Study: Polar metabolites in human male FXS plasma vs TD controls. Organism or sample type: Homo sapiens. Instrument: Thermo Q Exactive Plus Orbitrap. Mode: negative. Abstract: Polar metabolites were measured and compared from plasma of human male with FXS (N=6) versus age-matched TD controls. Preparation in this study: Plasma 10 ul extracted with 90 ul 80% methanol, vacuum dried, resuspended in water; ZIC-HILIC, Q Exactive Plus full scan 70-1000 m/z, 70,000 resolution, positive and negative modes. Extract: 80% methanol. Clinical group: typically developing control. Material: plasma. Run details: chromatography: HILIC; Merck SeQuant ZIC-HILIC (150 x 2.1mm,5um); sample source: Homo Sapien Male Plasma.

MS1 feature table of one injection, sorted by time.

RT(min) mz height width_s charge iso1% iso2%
8.00 367.125 8.9e4 11 - - -
8.02 73.028 6.6e5 40 - - -
8.02 283.030 6.4e5 13 - - -
8.02 132.065 5.8e5 10 - - -
8.02 401.076 5.0e5 13 1 16 -
8.02 78.965 4.3e5 57 - - -
8.02 120.065 3.9e5 57 - - -
8.02 149.045 3.8e5 27 - - -
8.02 141.018 3.7e5 9 - - -
8.02 112.050 3.4e5 21 - - -
8.02 221.012 2.2e5 17 - - -
8.02 171.138 1.3e5 36 - - -
8.02 92.046 1.1e5 9 - - -
8.02 312.130 1.1e5 10 - - -
8.02 329.057 1.1e5 11 - - -
8.02 109.028 1.0e5 24 - - -
8.02 490.978 9.5e4 10 - - -
8.02 221.067 7.0e4 16 - - -
8.03 362.008 1.5e5 14 - - -
8.03 227.115 9.4e4 10 - - -
8.05 359.120 4.5e5 13 1 15 -
8.05 118.979 3.9e5 17 - - -
8.05 99.007 3.3e5 40 - - -
8.05 383.065 3.3e5 10 1 15 -
8.05 120.995 2.7e5 21 - - -
8.05 546.173 2.7e5 12 - - -
8.05 116.927 1.9e5 21 - - -
8.05 349.162 1.6e5 13 - - -
8.05 282.034 1.5e5 14 - - -
8.05 220.101 1.4e5 13 - - -
8.05 178.072 1.2e5 16 - - -
8.05 417.155 7.0e4 13 - - -
8.05 237.091 8.3e5 17 1 9 6
8.05 445.083 4.2e5 11 - - -
8.05 417.188 1.9e5 20 1 23 -
8.05 238.083 9.3e4 14 - - -
8.05 340.203 7.4e4 34 - - -
8.07 83.012 6.0e5 26 - - -
8.07 121.028 5.9e5 10 - - -
8.07 97.028 5.9e5 11 - - -
